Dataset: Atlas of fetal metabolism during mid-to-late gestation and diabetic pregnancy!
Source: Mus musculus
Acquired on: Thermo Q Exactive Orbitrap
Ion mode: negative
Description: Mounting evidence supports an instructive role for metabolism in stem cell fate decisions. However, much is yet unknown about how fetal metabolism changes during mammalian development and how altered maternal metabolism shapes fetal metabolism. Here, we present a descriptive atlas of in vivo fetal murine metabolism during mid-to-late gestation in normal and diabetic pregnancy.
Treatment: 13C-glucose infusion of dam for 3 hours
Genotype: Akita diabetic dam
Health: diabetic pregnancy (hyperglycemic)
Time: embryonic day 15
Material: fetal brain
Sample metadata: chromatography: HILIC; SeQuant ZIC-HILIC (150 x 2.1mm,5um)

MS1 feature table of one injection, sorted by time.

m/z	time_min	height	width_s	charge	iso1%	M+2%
478.088	8.29	4.8e4	13	-	-	-
206.011	8.29	3.9e4	19	-	-	-
94.991	8.29	3.6e4	41	-	-	-
144.029	8.29	3.2e4	16	-	-	-
474.146	8.29	2.8e4	25	-	-	-
80.973	8.29	2.5e4	16	-	-	-
328.057	8.29	2.4e4	12	-	-	-
131.022	8.29	1.9e4	22	-	-	-
229.011	8.34	1.6e5	19	-	-	-
119.024	8.34	1.0e5	9	-	-	-
203.066	8.34	9.8e4	22	-	-	-
346.030	8.34	9.1e4	16	-	-	-
248.983	8.34	8.7e4	19	-	-	-
191.046	8.34	5.6e4	19	-	-	-
171.029	8.34	5.5e4	19	-	-	-
409.041	8.34	4.7e4	16	-	-	-
385.061	8.34	4.5e4	25	-	-	-
498.074	8.34	3.9e4	12	-	-	-
337.040	8.34	3.1e4	22	-	-	-
190.948	8.34	3.0e4	28	-	-	-
144.005	8.34	2.9e4	19	-	-	-
129.034	8.34	2.9e4	44	-	-	-
74.992	8.34	2.9e4	56	-	-	-
364.983	8.34	2.5e4	12	-	-	-
128.979	8.34	2.1e4	28	-	-	-
247.048	8.34	2.0e4	19	-	-	-
150.993	8.39	2.1e5	22	-	-	-
366.042	8.39	1.9e5	16	-	-	-
229.082	8.39	1.2e5	19	-	-	-
495.040	8.39	1.2e5	13	-	-	-
224.022	8.39	8.8e4	22	-	-	-
393.093	8.39	7.5e4	16	-	-	-
313.003	8.39	6.7e4	28	-	-	-
427.052	8.39	6.2e4	16	-	-	-
367.051	8.39	5.0e4	25	-	-	-
390.980	8.39	4.7e4	19	-	-	-
191.088	8.39	4.2e4	19	-	-	-
294.992	8.39	3.8e4	16	-	-	-
160.023	8.39	3.6e4	51	-	-	-
111.018	8.39	3.5e4	38	-	-	-
789.137	8.39	3.3e4	16	-	-	-
317.109	8.39	2.6e4	13	-	-	-
94.989	8.39	2.4e4	66	-	-	-
88.002	8.39	1.8e4	35	-	-	-
232.009	8.44	2.0e5	19	-	-	-
515.053	8.44	1.9e5	13	-	-	-
171.040	8.44	1.6e5	22	-	-	-
817.107	8.44	1.6e5	13	-	-	-
379.027	8.44	1.4e5	19	-	-	-
120.979	8.44	1.3e5	16	-	-	-
533.064	8.44	1.3e5	13	-	-	-
362.030	8.44	1.3e5	19	-	-	-
628.054	8.44	1.2e5	19	1	24	-
130.061	8.44	1.2e5	19	-	-	-
534.063	8.44	8.6e4	13	-	-	-
211.024	8.44	8.3e4	16	-	-	-
302.995	8.44	8.1e4	16	-	-	-
96.976	8.44	7.8e4	57	-	-	-
279.035	8.44	6.7e4	16	-	-	-
839.089	8.44	5.7e4	13	-	-	-
184.967	8.44	5.1e4	41	-	-	-
147.075	8.44	5.0e4	28	-	-	-
326.037	8.44	4.3e4	13	-	-	-
288.005	8.44	3.7e4	13	-	-	-
517.110	8.44	3.2e4	13	-	-	-
305.542	8.44	2.9e4	13	-	-	-
129.002	8.44	2.6e4	35	-	-	-
401.004	8.44	2.5e4	13	-	-	-
134.960	8.44	2.1e4	47	-	-	-
399.041	8.44	2.1e4	16	-	-	-
302.978	8.44	2.0e4	25	-	-	-
95.003	8.44	1.9e4	51	-	-	-
637.055	8.50	2.4e5	13	-	-	-
612.091	8.50	2.1e5	16	1	19	14
361.016	8.50	1.3e5	13	-	-	-
166.013	8.50	1.2e5	22	-	-	-
189.050	8.50	8.9e4	19	-	-	-
448.003	8.50	8.5e4	16	-	-	-
400.054	8.50	6.9e4	19	-	-	-
319.042	8.50	6.8e4	16	-	-	-
117.031	8.50	6.3e4	13	-	-	-
209.946	8.50	4.1e4	13	-	-	-
182.996	8.50	4.1e4	25	-	-	-
360.015	8.50	3.9e4	13	-	-	-
253.012	8.50	3.5e4	13	-	-	-
122.023	8.50	3.5e4	28	-	-	-
616.147	8.50	3.5e4	16	-	-	-
339.056	8.50	3.4e4	19	-	-	-
207.050	8.50	3.3e4	16	-	-	-
191.049	8.50	3.1e4	22	-	-	-
151.519	8.50	2.5e4	13	-	-	-
158.081	8.50	2.0e4	28	-	-	-
243.026	8.55	1.9e5	19	-	-	-
253.049	8.55	1.9e5	28	1	11	-
120.028	8.55	1.8e5	19	-	-	-
466.000	8.55	1.8e5	22	1	23	15
73.028	8.55	1.7e5	22	-	-	-
168.989	8.55	1.5e5	16	-	-	-
290.966	8.55	9.7e4	22	-	-	-
286.032	8.55	6.2e4	16	-	-	-
447.989	8.55	5.5e4	19	-	-	-
212.506	8.55	5.3e4	19	-	-	-
373.028	8.55	5.2e4	13	-	-	-
503.997	8.55	4.7e4	16	-	-	-
778.078	8.55	3.9e4	16	-	-	-
312.024	8.55	3.7e4	16	-	-	-
404.058	8.55	3.4e4	13	-	-	-
131.024	8.55	3.1e4	13	-	-	-
74.031	8.55	3.1e4	13	-	-	-
158.923	8.55	3.1e4	16	-	-	-
249.148	8.55	2.6e4	41	-	-	-
191.996	8.55	2.3e4	16	-	-	-
193.027	8.60	2.4e5	25	-	-	-
398.129	8.60	1.6e5	22	-	-	-
567.039	8.60	1.4e5	19	-	-	-
492.064	8.60	1.2e5	16	-	-	-
464.045	8.60	1.0e5	16	-	-	-
708.058	8.60	9.6e4	16	-	-	-
323.076	8.60	9.6e4	22	-	-	-
117.004	8.60	8.3e4	19	-	-	-
202.071	8.60	7.0e4	25	-	-	-
117.033	8.60	5.4e4	13	-	-	-
147.010	8.60	5.0e4	22	-	-	-
192.012	8.60	4.7e4	25	-	-	-
633.083	8.60	4.7e4	13	-	-	-
117.013	8.60	4.3e4	13	-	-	-
888.110	8.60	4.1e4	13	-	-	-
182.974	8.60	3.3e4	44	-	-	-
143.070	8.60	2.2e4	60	-	-	-
86.023	8.60	2.2e4	16	-	-	-
156.101	8.60	1.8e4	22	-	-	-
84.044	8.60	1.8e4	16	-	-	-
140.027	8.66	1.5e5	32	-	-	-
140.002	8.66	1.2e5	13	-	-	-
139.988	8.66	1.1e5	22	-	-	-
140.017	8.66	1.1e5	22	-	-	-
140.021	8.66	1.1e5	9	-	-	-
146.026	8.66	8.3e4	32	-	-	-
233.077	8.66	7.7e4	38	-	-	-
849.076	8.66	7.0e4	16	-	-	-
139.997	8.66	6.9e4	19	-	-	-
180.003	8.66	6.8e4	25	-	-	-
248.067	8.66	3.2e4	28	-	-	-
464.095	8.66	2.9e4	16	-	-	-
118.997	8.66	2.3e4	32	-	-	-
492.117	8.66	2.2e4	13	-	-	-
135.023	8.66	1.9e4	22	-	-	-
185.080	8.66	1.8e4	19	-	-	-
563.067	8.71	2.4e5	16	-	-	-
845.104	8.71	2.4e5	13	-	-	-
444.030	8.71	2.1e5	19	-	-	-
219.977	8.71	1.6e5	32	-	-	-
141.007	8.71	1.6e5	22	-	-	-
167.996	8.71	1.3e5	22	-	-	-
986.123	8.71	1.2e5	13	-	-	-
351.098	8.71	1.1e5	22	-	-	-
585.050	8.71	1.0e5	13	-	-	-
190.034	8.71	9.9e4	25	-	-	-
726.068	8.71	8.5e4	13	-	-	-
260.088	8.71	8.4e4	28	-	-	-
295.080	8.71	7.9e4	19	-	-	-
467.089	8.71	7.5e4	22	-	-	-
223.993	8.71	7.4e4	22	-	-	-
292.066	8.71	6.7e4	47	-	-	-
276.083	8.71	5.1e4	19	-	-	-
867.085	8.71	5.0e4	13	-	-	-
447.094	8.71	4.3e4	19	-	-	-
78.965	8.71	4.0e4	29	-	-	-
172.024	8.71	3.9e4	35	-	-	-
313.170	8.71	3.7e4	25	-	-	-
308.153	8.71	3.2e4	13	-	-	-
177.966	8.71	2.5e4	16	-	-	-
182.944	8.71	2.5e4	38	-	-	-
317.145	8.71	2.4e4	16	-	-	-
78.939	8.71	2.3e4	19	-	-	-
171.101	8.71	2.2e4	41	-	-	-
164.954	8.71	2.1e4	41	-	-	-
288.048	8.71	1.8e4	13	-	-	-
332.038	8.71	1.8e4	13	-	-	-
269.089	8.71	1.7e4	13	-	-	-
219.061	8.76	1.7e5	16	-	-	-
102.026	8.76	1.7e5	16	-	-	-
340.996	8.76	1.4e5	19	-	-	-
217.988	8.76	1.3e5	22	-	-	-
140.033	8.76	1.1e5	19	-	-	-
303.093	8.76	1.0e5	16	-	-	-
240.017	8.76	6.8e4	29	-	-	-
140.019	8.76	6.7e4	22	-	-	-
103.030	8.76	6.3e4	19	-	-	-
201.050	8.76	6.0e4	19	-	-	-
448.111	8.76	6.0e4	25	-	-	-
488.057	8.76	5.6e4	13	-	-	-
195.968	8.76	5.1e4	19	-	-	-
179.990	8.76	4.4e4	19	-	-	-
295.965	8.76	4.2e4	13	-	-	-
184.934	8.76	3.3e4	16	-	-	-
231.026	8.76	3.2e4	16	-	-	-
89.041	8.76	1.9e4	16	-	-	-
221.059	8.81	2.1e5	19	-	-	-
407.105	8.81	1.1e5	13	-	-	-
182.991	8.81	1.0e5	38	-	-	-
302.063	8.81	8.5e4	22	-	-	-
246.072	8.81	8.2e4	19	-	-	-
274.140	8.81	7.4e4	19	-	-	-
161.007	8.81	4.6e4	35	-	-	-
362.078	8.81	4.5e4	13	-	-	-
182.929	8.81	3.0e4	29	-	-	-
94.954	8.81	1.7e4	44	-	-	-
178.902	8.81	1.7e4	25	-	-	-
379.006	8.87	2.2e5	13	-	-	-
259.970	8.87	1.4e5	22	-	-	-
400.988	8.87	1.3e5	13	-	-	-
297.954	8.87	1.2e5	13	-	-	-
364.064	8.87	1.2e5	13	-	-	-
163.023	8.87	8.2e4	41	-	-	-
415.101	8.87	5.1e4	16	-	-	-
210.032	8.87	3.4e4	19	-	-	-
179.996	8.87	2.9e4	25	-	-	-
103.002	8.92	1.4e5	25	-	-	-
229.011	8.92	1.4e5	19	-	-	-
196.893	8.92	1.3e5	25	-	-	-
287.994	8.92	1.3e5	16	-	-	-
574.959	8.92	1.1e5	13	-	-	-
291.011	8.92	1.1e5	13	-	-	-
476.983	8.92	1.1e5	13	-	-	-
217.045	8.92	7.9e4	13	-	-	-
400.040	8.92	6.7e4	16	-	-	-
252.038	8.92	5.7e4	38	-	-	-
445.017	8.92	5.3e4	19	-	-	-
377.920	8.92	4.8e4	13	-	-	-
319.035	8.92	4.8e4	16	-	-	-
210.007	8.92	3.3e4	19	-	-	-
78.976	8.92	2.4e4	22	-	-	-
288.996	8.97	2.5e5	25	-	-	-
96.978	8.97	2.4e5	19	-	-	-
433.941	8.97	1.9e5	16	-	-	-
357.946	8.97	1.6e5	22	-	-	-
404.051	8.97	1.4e5	31	-	-	-
531.917	8.97	1.3e5	19	-	-	-
203.066	8.97	1.2e5	19	-	-	-
122.905	8.97	1.1e5	22	-	-	-
523.996	8.97	1.1e5	22	-	-	-
455.923	8.97	1.0e5	19	-	-	-
326.988	8.97	9.3e4	16	-	-	-
431.034	8.97	8.4e4	16	-	-	-
96.964	8.97	8.3e4	16	-	-	-
118.950	8.97	8.1e4	76	-	-	-
420.020	8.97	6.4e4	16	-	-	-
96.955	8.97	5.2e4	28	-	-	-
503.160	8.97	4.3e4	25	-	-	-
311.167	8.97	4.3e4	35	-	-	-
399.070	8.97	3.8e4	19	-	-	-
336.068	8.97	2.9e4	16	-	-	-
280.012	9.03	2.3e5	25	-	-	-
220.882	9.03	2.2e5	19	-	-	-
294.926	9.03	2.1e5	19	-	-	-
194.872	9.03	1.8e5	22	-	-	-
178.990	9.03	1.7e5	28	-	-	-
182.934	9.03	1.0e5	22	-	-	-
336.870	9.03	9.6e4	15	-	-	-
182.955	9.03	9.5e4	66	-	-	-
179.044	9.03	8.5e4	15	-	-	-
261.037	9.03	7.7e4	15	-	-	-
194.934	9.03	7.3e4	12	-	-	-
176.959	9.03	5.8e4	15	-	-	-
318.859	9.03	5.7e4	15	-	-	-
262.002	9.03	5.6e4	15	-	-	-
292.975	9.03	5.2e4	15	-	-	-
208.027	9.03	5.2e4	22	-	-	-
629.894	9.03	4.7e4	12	-	-	-
553.899	9.03	4.4e4	15	-	-	-
342.056	9.03	3.9e4	28	-	-	-
194.909	9.03	3.8e4	15	-	-	-
280.034	9.03	3.2e4	25	-	-	-
91.038	9.03	3.2e4	69	-	-	-
560.138	9.08	2.6e5	15	-	-	-
158.924	9.08	2.5e5	19	-	-	-
284.021	9.08	2.3e5	15	-	-	-
96.957	9.08	2.2e5	19	-	-	-
133.006	9.08	1.8e5	22	-	-	-
512.820	9.08	1.8e5	19	-	-	-
96.979	9.08	1.6e5	28	-	-	-
96.943	9.08	1.5e5	15	-	-	-
135.943	9.08	1.3e5	25	-	-	-
414.844	9.08	1.3e5	22	-	-	-
432.855	9.08	1.2e5	22	-	-	-
543.028	9.08	1.2e5	15	-	-	-
397.078	9.08	1.2e5	25	-	-	-
182.936	9.08	1.1e5	53	-	-	-
255.912	9.08	1.1e5	22	-	-	-
366.107	9.08	9.7e4	15	-	-	-
105.018	9.08	9.6e4	35	-	-	-
398.954	9.08	9.4e4	22	-	-	-
125.023	9.08	7.4e4	19	-	-	-
239.076	9.08	7.2e4	19	-	-	-
96.981	9.08	6.9e4	25	-	-	-
137.939	9.08	6.7e4	22	-	-	-
256.909	9.08	6.3e4	22	-	-	-
268.982	9.08	6.2e4	15	-	-	-
225.060	9.08	6.2e4	19	-	-	-
738.981	9.08	5.9e4	15	-	-	-
641.004	9.08	5.6e4	15	-	-	-
651.876	9.08	5.4e4	15	-	-	-
488.875	9.08	5.0e4	19	-	-	-
96.963	9.08	4.8e4	38	-	-	-
219.035	9.08	4.7e4	19	-	-	-
504.009	9.08	4.6e4	28	-	-	-
364.984	9.08	4.5e4	12	-	-	-
457.984	9.08	4.5e4	15	-	-	-
232.978	9.08	4.2e4	53	-	-	-
175.945	9.08	4.0e4	28	-	-	-
159.028	9.08	3.7e4	19	-	-	-
351.036	9.08	3.6e4	15	-	-	-
379.067	9.08	3.5e4	12	-	-	-
225.984	9.08	3.2e4	12	-	-	-
299.014	9.13	2.5e5	31	-	-	-
316.953	9.13	2.4e5	22	-	-	-
274.024	9.13	2.3e5	15	-	-	-
179.118	9.13	2.2e5	22	-	-	-
179.063	9.13	1.9e5	19	-	-	-
195.017	9.13	1.9e5	19	-	-	-
96.993	9.13	1.8e5	22	-	-	-
355.009	9.13	1.5e5	22	1	25	-
396.990	9.13	1.4e5	25	-	-	-
308.056	9.13	1.4e5	41	-	-	-
201.037	9.13	1.3e5	28	-	-	-
272.923	9.13	1.3e5	22	-	-	-
314.879	9.13	1.2e5	31	-	-	-
118.012	9.13	1.2e5	22	-	-	-
416.964	9.13	8.6e4	25	-	-	-
237.980	9.13	8.6e4	19	-	-	-
362.995	9.13	8.5e4	22	-	-	-
192.050	9.13	8.3e4	19	-	-	-
496.930	9.13	7.8e4	19	-	-	-
179.087	9.13	7.5e4	12	-	-	-
394.845	9.13	7.5e4	25	-	-	-
72.991	9.13	7.4e4	25	-	-	-
510.857	9.13	7.2e4	22	-	-	-
182.996	9.13	6.8e4	44	-	-	-
315.956	9.13	6.6e4	19	-	-	-
434.862	9.13	6.6e4	22	-	-	-
479.076	9.13	6.5e4	12	-	-	-
439.084	9.13	6.5e4	22	-	-	-
382.994	9.13	5.8e4	15	-	-	-
141.018	9.13	5.6e4	22	-	-	-
519.050	9.13	5.6e4	19	-	-	-
176.997	9.13	5.3e4	15	-	-	-
318.987	9.13	5.3e4	25	-	-	-
139.005	9.13	4.9e4	35	-	-	-
335.100	9.13	4.8e4	22	-	-	-
235.012	9.13	4.8e4	22	-	-	-
662.986	9.13	4.8e4	15	-	-	-
96.972	9.13	4.8e4	25	-	-	-
277.081	9.13	4.8e4	15	-	-	-
256.916	9.13	4.7e4	19	-	-	-
206.066	9.13	4.6e4	15	-	-	-
396.081	9.13	4.5e4	15	-	-	-
336.952	9.13	4.4e4	12	-	-	-
401.028	9.13	4.1e4	12	-	-	-
552.950	9.13	3.8e4	12	-	-	-
177.002	9.13	3.7e4	15	-	-	-
94.991	9.13	3.5e4	50	-	-	-
232.901	9.13	3.2e4	22	-	-	-
166.021	9.13	2.8e4	94	-	-	-
390.018	9.18	1.9e5	16	-	-	-
394.066	9.18	1.9e5	25	-	-	-
133.999	9.18	1.9e5	22	-	-	-
96.958	9.18	1.9e5	31	-	-	-
133.019	9.18	1.8e5	22	-	-	-
132.991	9.18	1.5e5	16	-	-	-
391.022	9.18	1.5e5	12	1	32	-
134.057	9.18	1.4e5	19	-	-	-
294.049	9.18	1.2e5	16	-	-	-
484.985	9.18	1.2e5	16	-	-	-
133.023	9.18	1.2e5	22	-	-	-
308.991	9.18	1.1e5	15	-	-	-
269.977	9.18	1.1e5	16	-	-	-
258.037	9.18	9.8e4	31	-	-	-
179.083	9.18	8.9e4	28	-	-	-
252.923	9.18	8.9e4	35	-	-	-
134.020	9.18	7.4e4	22	-	-	-
114.988	9.18	7.3e4	12	-	-	-
72.016	9.18	6.1e4	22	-	-	-
412.868	9.18	5.1e4	22	-	-	-
418.972	9.18	4.5e4	19	-	-	-
476.956	9.18	4.5e4	22	-	-	-
179.021	9.18	4.5e4	25	-	-	-
406.031	9.18	4.5e4	47	-	-	-
252.972	9.18	4.3e4	13	-	-	-
406.074	9.18	4.1e4	16	-	-	-
410.952	9.18	3.9e4	19	-	-	-
234.912	9.18	3.8e4	31	-	-	-
393.043	9.18	3.7e4	15	-	-	-
258.976	9.18	3.6e4	50	-	-	-
270.028	9.18	3.6e4	63	-	-	-
135.042	9.18	3.4e4	41	-	-	-
356.860	9.18	3.3e4	19	-	-	-
314.964	9.18	3.3e4	16	-	-	-
325.183	9.18	3.1e4	72	-	-	-
293.045	9.23	1.9e5	19	-	-	-
